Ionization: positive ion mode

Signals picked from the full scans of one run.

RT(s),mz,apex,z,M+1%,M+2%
417,186.957,5.4e1,-,-,-
420,497.141,6.0e1,-,-,-
423,331.080,5.4e2,1,24,-
424,186.956,5.3e1,-,-,-
425,527.154,1.8e2,1,34,-
427,360.271,5.3e1,-,-,-
428,351.214,2.5e2,-,-,-
428,294.219,1.0e2,-,-,-
428,275.199,6.2e2,1,27,-
428,710.368,4.3e2,1,68,25
428,364.134,2.0e2,-,-,-
428,195.138,1.9e2,-,-,-
428,383.156,9.4e1,1,25,67
428,266.061,7.5e1,-,-,-
428,149.130,6.6e1,-,-,-
428,715.373,5.5e1,-,-,-
428,267.067,5.0e1,-,-,-
429,293.212,4.0e2,-,-,-
429,307.088,5.1e1,-,-,-
431,497.147,4.6e1,-,-,-
435,141.961,4.5e1,-,-,-
436,527.153,1.4e2,-,-,-
436,186.955,5.0e1,-,-,-
437,186.960,5.0e1,-,-,-
438,158.962,1.6e2,1,15,-
443,186.956,5.4e1,-,-,-
450,165.128,5.9e1,-,-,-
453,714.398,4.2e2,1,71,20
453,295.226,4.0e2,1,20,-
453,277.216,2.5e2,-,-,-
453,195.138,2.4e2,1,16,-
453,307.087,1.1e2,-,-,-
453,366.150,9.7e1,-,-,-
453,149.133,9.3e1,-,-,-
453,719.395,5.7e1,-,-,-
453,362.293,5.1e1,-,-,-
453,159.119,5.0e1,-,-,-
453,177.126,4.4e1,1,21,-
454,353.231,2.3e2,1,27,-
454,387.171,7.1e1,-,-,-
454,213.150,6.9e1,-,-,-
454,348.271,4.7e1,-,-,-
454,266.060,1.0e2,-,-,-
454,385.165,9.1e1,-,-,-
459,598.313,1.8e2,1,61,-
459,601.321,5.9e1,-,-,-
459,485.241,5.5e1,-,-,-
460,179.141,3.5e2,1,14,-
460,482.233,2.1e2,1,46,-
460,269.085,1.2e2,-,-,-
460,279.093,1.1e2,-,-,-
460,271.085,7.0e1,-,-,-
460,238.067,1.0e2,1,15,-
461,197.155,1.0e2,-,-,-
471,128.954,5.4e1,-,-,-
471,141.964,4.7e1,-,-,-
473,301.252,4.7e1,-,-,-
474,549.306,2.1e2,1,35,-
474,638.238,6.7e1,-,-,-
474,567.317,8.6e1,-,-,-
478,141.961,4.7e1,-,-,-
479,186.959,6.1e1,-,-,-
480,567.307,5.5e1,-,-,-
487,130.967,6.6e1,-,-,-
487,186.960,5.7e1,-,-,-
489,128.955,6.3e1,-,-,-
490,186.957,6.0e1,1,12,-
493,128.952,6.4e1,-,-,-
500,186.956,5.4e1,-,-,-
503,141.964,4.7e1,-,-,-
510,141.959,4.8e1,-,-,-
514,128.953,5.3e1,-,-,-
516,141.958,4.6e1,-,-,-
520,130.968,6.7e1,-,-,-
523,113.965,7.1e1,-,-,-
530,186.962,5.6e1,-,-,-
531,186.958,6.3e1,-,-,-
532,113.965,7.5e1,-,-,-
533,141.961,4.4e1,-,-,-
537,128.952,6.2e1,-,-,-
541,388.184,1.1e2,-,-,-
542,418.223,1.0e2,1,30,-
542,409.165,6.4e1,-,-,-
543,387.181,4.3e2,-,-,-
543,141.959,4.7e1,-,-,-
543,105.072,4.7e1,-,-,-
555,388.184,6.8e1,-,-,-
555,418.229,8.2e1,-,-,-
568,128.955,5.7e1,-,-,-
573,112.016,5.6e1,-,-,-
576,158.962,1.4e2,-,-,-
579,128.952,5.6e1,-,-,-
586,186.962,6.5e1,-,-,-
588,186.957,5.1e1,-,-,-
590,141.963,4.5e1,-,-,-
595,130.970,5.3e1,-,-,-
596,113.965,5.8e1,-,-,-
596,186.961,4.9e1,-,-,-
600,128.954,4.6e1,-,-,-
601,130.968,5.4e1,1,9,-
603,186.964,5.2e1,-,-,-
605,113.966,5.3e1,-,-,-
606,141.960,5.6e1,-,-,-
607,158.963,1.2e2,-,-,-
615,113.968,4.6e1,-,-,-
616,186.959,4.6e1,-,-,-
621,186.961,4.4e1,-,-,-
622,113.965,5.4e1,-,-,-
625,186.958,4.7e1,-,-,-
627,730.281,9.4e1,-,-,-
628,353.269,1.8e2,-,-,-
628,186.963,4.7e1,-,-,-
628,694.403,7.5e1,-,-,-
629,731.284,4.7e1,-,-,-
630,699.354,6.1e1,-,-,-
632,353.271,1.5e2,-,-,-
633,730.286,4.9e1,-,-,-
633,186.960,4.6e1,-,-,-
635,518.324,2.3e2,-,-,-
635,476.276,9.9e1,-,-,-
638,519.330,7.0e1,-,-,-
642,141.963,4.9e1,-,-,-
642,186.961,5.7e1,-,-,-
645,353.268,7.5e1,-,-,-
645,113.965,4.9e1,-,-,-
655,277.219,8.5e1,-,-,-
655,186.960,4.5e1,-,-,-
656,130.968,4.5e1,-,-,-
656,519.326,4.5e1,-,-,-
658,158.962,9.4e1,1,11,-
659,333.242,7.2e1,-,-,-
668,277.217,7.1e1,-,-,-
669,521.342,1.0e2,-,-,-
672,141.961,4.7e1,-,-,-
674,522.282,4.5e1,-,-,-
677,333.244,6.6e1,-,-,-
679,487.244,7.7e1,-,-,-
680,141.961,4.5e1,-,-,-
681,113.963,4.5e1,-,-,-
681,478.291,2.5e2,-,-,-
681,335.260,5.8e1,-,-,-
684,579.281,5.5e1,-,-,-
685,520.336,6.3e2,1,31,-
689,353.271,1.1e2,1,32,-
690,537.305,4.4e1,-,-,-
694,522.301,6.0e1,-,-,-
697,487.246,4.7e1,-,-,-
699,478.294,1.3e2,-,-,-
700,335.258,5.2e1,-,-,-
703,521.346,8.0e1,-,-,-
704,186.962,4.4e1,-,-,-
706,113.965,5.1e1,-,-,-
706,353.271,5.8e1,-,-,-
708,100.508,4.6e1,-,-,-
715,484.380,4.5e1,-,-,-
716,357.266,5.8e1,-,-,-
717,335.277,7.9e1,-,-,-
717,401.290,7.3e1,-,-,-
720,454.303,5.5e1,-,-,-
720,379.304,4.4e1,-,-,-
722,357.262,5.0e1,-,-,-
725,496.339,1.5e2,-,-,-
728,335.273,4.4e1,-,-,-
730,401.286,5.2e1,-,-,-
737,158.962,5.8e1,-,-,-
739,141.959,4.5e1,-,-,-
740,496.342,1.1e2,-,-,-
745,522.353,6.8e1,-,-,-
748,184.985,4.4e1,-,-,-
751,141.961,5.5e1,-,-,-
754,111.520,4.3e1,-,-,-
755,139.988,6.1e1,-,-,-
763,158.962,4.8e1,-,-,-
769,186.969,5.1e1,-,-,-
774,143.962,5.0e1,-,-,-
775,184.986,5.3e1,-,-,-
782,184.987,5.8e1,-,-,-
784,111.521,4.9e1,-,-,-
789,141.981,4.4e1,-,-,-
793,184.988,6.1e1,-,-,-
796,139.990,7.3e1,-,-,-
799,184.984,6.0e1,-,-,-
801,311.261,9.7e1,-,-,-
805,141.984,4.3e1,-,-,-
810,143.964,5.3e1,-,-,-
813,184.989,6.1e1,-,-,-
819,311.262,6.1e1,-,-,-
821,311.257,7.1e1,-,-,-
822,139.988,6.5e1,-,-,-
830,139.988,7.5e1,-,-,-
830,139.991,7.3e1,-,-,-
831,243.884,4.8e1,-,-,-
833,143.962,5.8e1,-,-,-
838,140.995,4.7e1,-,-,-
839,139.991,7.8e1,-,-,-
840,141.985,4.7e1,-,-,-
849,447.251,8.0e1,-,-,-
851,243.888,6.4e1,-,-,-
855,140.997,4.3e1,-,-,-
858,465.263,1.1e2,-,-,-
862,184.986,6.9e1,-,-,-
865,243.887,6.4e1,-,-,-
869,447.252,7.0e1,-,-,-
870,465.266,7.0e1,-,-,-
870,313.279,5.4e1,-,-,-
871,184.989,7.9e1,-,-,-
875,313.274,5.9e1,-,-,-
876,182.967,4.6e1,-,-,-
880,637.308,1.3e2,1,40,-
895,186.983,4.8e1,-,-,-
902,186.984,5.3e1,-,-,-
902,115.967,5.3e1,-,-,-
903,243.887,1.1e2,-,-,-
903,284.913,5.6e1,-,-,-
904,140.992,8.3e1,-,-,-
905,245.882,4.8e1,-,-,-
907,182.966,8.2e1,-,-,-
908,112.015,4.4e2,-,-,-
908,184.987,1.2e2,-,-,-
908,141.982,1.1e2,-,-,-
908,243.884,9.5e1,-,-,-
909,111.016,8.2e2,-,-,-
910,111.521,1.7e2,-,-,-
910,113.016,9.1e1,-,-,-
912,143.962,1.1e2,-,-,-
912,243.887,1.1e2,-,-,-
912,141.984,9.5e1,-,-,-
913,140.998,7.5e1,-,-,-
913,144.985,5.4e1,-,-,-
914,182.963,7.0e1,-,-,-
915,100.509,2.4e2,-,-,-
915,139.990,1.9e2,-,-,-
915,112.518,9.6e1,-,-,-
915,145.957,5.4e1,-,-,-
915,100.013,7.1e1,-,-,-
916,101.010,4.5e1,-,-,-
918,593.275,1.6e2,-,-,-
918,182.967,8.1e1,-,-,-
919,140.996,7.2e1,-,-,-
920,186.982,5.3e1,-,-,-
921,243.889,9.3e1,-,-,-
922,182.965,7.9e1,-,-,-
922,245.884,4.5e1,-,-,-
923,144.985,5.5e1,-,-,-
924,223.992,5.8e1,-,-,-
926,284.913,4.3e1,-,-,-
927,223.991,6.2e1,-,-,-
931,564.547,5.1e1,1,39,-
932,243.889,7.8e1,-,-,-
933,284.912,4.4e1,1,19,-
935,140.996,5.9e1,-,-,-
937,186.983,4.6e1,-,-,-
938,243.888,6.3e1,-,-,-
939,384.351,6.6e1,-,-,-
939,578.562,4.4e1,-,-,-
940,606.599,4.7e1,-,-,-
940,338.344,1.8e2,1,28,-
941,406.331,9.1e1,-,-,-
942,562.533,4.8e1,-,-,-
943,536.517,5.0e1,-,-,-
944,763.443,5.1e1,-,-,-
944,564.552,4.6e1,-,-,-
944,580.580,4.4e1,-,-,-
944,113.016,4.7e1,-,-,-
945,223.991,4.8e1,-,-,-
945,243.886,5.4e1,-,-,-
947,578.566,5.5e1,-,-,-
947,538.532,4.4e1,-,-,-
949,395.230,6.6e1,-,-,-
951,552.551,4.7e1,-,-,-
952,580.576,4.9e1,-,-,-
952,141.986,4.4e1,-,-,-
953,592.583,5.1e1,-,-,-
953,564.547,4.6e1,-,-,-
955,538.528,4.5e1,-,-,-
955,184.985,5.8e1,-,-,-
957,284.299,1.4e2,-,-,-
958,592.574,4.5e1,-,-,-
958,243.890,5.6e1,-,-,-
958,182.967,5.5e1,-,-,-
958,564.541,4.6e1,-,-,-
959,568.582,4.5e1,-,-,-
960,566.562,5.6e1,-,-,-
961,578.567,5.1e1,-,-,-
961,310.308,8.4e2,-,-,-
962,311.316,2.5e2,1,13,-
963,338.343,7.9e1,-,-,-
963,140.996,4.5e1,-,-,-
963,552.550,4.5e1,-,-,-
969,578.555,4.5e1,-,-,-
970,608.610,4.4e1,-,-,-
971,336.325,3.1e2,1,29,-
971,144.982,7.0e1,-,-,-
971,580.572,4.7e1,-,-,-
974,566.557,4.4e1,-,-,-
975,564.551,4.4e1,-,-,-
979,338.347,6.1e1,-,-,-
983,139.989,4.4e1,-,-,-
989,611.189,5.8e1,-,-,-
989,338.346,5.2e1,-,-,-
989,606.599,4.4e1,-,-,-
990,101.071,1.6e2,-,-,-
990,612.183,5.0e1,-,-,-
991,610.186,9.0e1,-,-,-
992,146.985,4.4e1,-,-,-
994,146.982,4.7e1,-,-,-
995,608.606,4.5e1,-,-,-
1000,413.266,7.9e2,1,29,-
1000,391.286,5.0e2,1,30,-
1000,149.025,1.3e2,1,12,-
1000,279.160,5.2e1,-,-,-
1000,805.559,4.3e1,-,-,-
1000,803.540,1.4e2,-,-,-
1000,415.288,5.1e1,-,-,-
1000,436.343,4.4e1,-,-,-
1001,371.313,6.1e1,-,-,-
1002,393.299,2.6e2,-,-,-
1010,536.166,2.1e2,1,52,45
1010,541.115,5.4e1,-,-,-
1019,340.895,5.1e1,-,-,-
1020,338.311,2.6e3,-,-,-
1020,675.674,9.0e2,1,50,10
1020,340.358,5.1e2,-,-,-
1020,676.675,4.6e2,1,19,-
1020,338.876,4.5e2,-,-,-
1020,340.031,1.4e2,-,-,-
1020,339.891,9.4e1,-,-,-
1020,360.329,7.3e1,-,-,-
1020,339.659,7.0e1,-,-,-
1020,339.331,2.1e3,-,-,-
1020,250.177,3.6e2,1,20,-
1020,321.315,3.2e2,1,29,-
1020,228.195,2.3e2,-,-,-
1020,266.174,1.9e2,-,-,-
1020,406.330,1.6e2,-,-,-
1020,338.780,9.1e1,-,-,-
1020,284.187,7.3e1,-,-,-
1020,226.184,6.6e1,-,-,-
1021,312.328,1.6e2,-,-,-
1021,193.162,4.8e1,-,-,-
1024,102.128,5.9e1,-,-,-
1025,594.591,4.9e1,-,-,-
1026,273.168,4.5e1,-,-,-
1028,709.520,6.9e1,-,-,-
1028,620.609,5.6e1,-,-,-
1028,751.520,9.7e1,1,30,-
1028,578.555,4.4e1,-,-,-
1029,685.434,2.0e2,1,50,12
1029,750.519,2.0e2,1,50,15
1029,764.529,1.7e2,-,-,-
1029,708.507,1.4e2,-,-,-
1029,763.512,1.4e2,-,-,-
1029,663.457,1.2e2,-,-,-
1029,694.492,8.6e1,-,-,-
1029,708.516,1.4e2,-,-,-
1029,765.542,8.6e1,-,-,-
1030,594.591,5.6e1,-,-,-
1030,580.579,5.3e1,1,44,-
1030,273.171,5.2e1,-,-,-
1030,564.540,4.6e1,-,-,-
1031,606.581,5.2e1,-,-,-
1031,632.607,4.6e1,-,-,-
1032,622.613,5.2e1,-,-,-
1032,443.330,5.1e1,-,-,-
1033,399.316,4.6e1,-,-,-
1033,608.611,5.3e1,-,-,-
1034,273.174,4.4e1,-,-,-
1035,604.573,5.0e1,-,-,-
1036,578.567,4.6e1,-,-,-
1036,594.596,5.1e1,-,-,-
1036,487.362,4.4e1,-,-,-
1037,399.308,5.3e1,-,-,-
1037,650.659,4.3e1,-,-,-
1037,443.337,4.6e1,-,-,-
1038,620.606,5.2e1,-,-,-
1040,636.636,4.6e1,1,62,-
1042,608.605,4.9e1,-,-,-
1044,552.531,4.9e1,-,-,-
1044,566.565,4.5e1,-,-,-
1045,578.555,4.9e1,1,54,-
1045,554.560,4.3e1,-,-,-
1045,592.574,4.9e1,-,-,-
1045,564.537,4.3e1,-,-,-
1046,596.604,4.9e1,-,-,-
1046,273.165,4.3e1,-,-,-
1046,606.590,5.1e1,-,-,-
1047,620.602,5.2e1,-,-,-
1047,622.622,4.9e1,-,-,-
1048,636.634,5.1e1,-,-,-
1048,618.593,4.5e1,-,-,-
1049,564.543,4.5e1,-,-,-
1050,101.072,9.3e1,-,-,-
1051,566.555,4.8e1,-,-,-
1055,171.186,1.2e2,-,-,-
1055,102.128,6.5e1,-,-,-
1055,100.112,5.9e1,-,-,-
1055,273.169,4.7e1,-,-,-
1057,158.965,8.2e1,-,-,-
1057,467.103,5.9e1,-,-,-
1057,582.588,4.5e1,-,-,-
